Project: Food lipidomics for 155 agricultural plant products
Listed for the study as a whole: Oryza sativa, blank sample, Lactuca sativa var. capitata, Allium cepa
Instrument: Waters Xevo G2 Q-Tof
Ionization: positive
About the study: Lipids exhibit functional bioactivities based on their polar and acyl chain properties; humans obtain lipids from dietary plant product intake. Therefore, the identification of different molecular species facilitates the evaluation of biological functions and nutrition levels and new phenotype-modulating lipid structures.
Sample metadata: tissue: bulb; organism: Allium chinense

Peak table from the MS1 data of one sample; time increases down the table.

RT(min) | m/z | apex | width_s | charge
9.78 | 149.932 | 8.1e2 | 3 | -
9.78 | 142.122 | 7.0e2 | 2 | -
9.78 | 151.124 | 5.9e2 | 3 | -
9.78 | 338.342 | 4.2e2 | 4 | -
9.78 | 219.175 | 3.4e2 | 3 | -
9.79 | 871.582 | 4.4e2 | 2 | -
9.79 | 1023.927 | 3.6e2 | 2 | -
9.79 | 392.292 | 3.6e2 | 1 | -
9.79 | 933.891 | 5.7e2 | 1 | -
9.79 | 1013.969 | 4.4e2 | 2 | -
9.80 | 982.882 | 9.0e2 | 3 | 1
9.80 | 171.131 | 3.3e2 | 2 | -
9.81 | 392.285 | 5.0e2 | 2 | -
9.81 | 714.492 | 5.0e2 | 2 | -
9.81 | 718.528 | 3.8e2 | 2 | -
9.81 | 872.587 | 3.1e2 | 2 | -
9.81 | 971.899 | 3.0e2 | 2 | -
9.82 | 171.153 | 4.1e2 | 3 | -
9.82 | 906.843 | 5.6e2 | 2 | 1
9.83 | 403.228 | 6.3e2 | 3 | -
9.83 | 782.573 | 3.1e2 | 2 | -
9.83 | 183.149 | 5.8e2 | 3 | -
9.83 | 188.959 | 8.3e2 | 8 | -
9.83 | 392.288 | 6.2e2 | 2 | -
9.83 | 129.100 | 4.8e2 | 3 | -
9.83 | 199.171 | 3.4e2 | 3 | -
9.84 | 169.134 | 9.4e2 | 12 | -
9.84 | 1012.930 | 9.1e2 | 3 | -
9.84 | 167.034 | 5.9e2 | 4 | -
9.84 | 207.162 | 3.6e2 | 7 | -
9.85 | 130.053 | 4.2e2 | 1 | -
9.85 | 982.886 | 5.8e2 | 2 | -
9.85 | 1012.886 | 3.4e2 | 3 | -
9.87 | 758.551 | 7.5e2 | 1 | -
9.87 | 151.120 | 2.8e2 | 3 | -
9.87 | 1011.902 | 5.2e2 | 3 | -
9.87 | 638.680 | 3.1e2 | 2 | -
9.87 | 933.874 | 3.0e2 | 2 | -
9.88 | 301.218 | 8.6e2 | 3 | -
9.88 | 155.119 | 3.8e2 | 4 | -
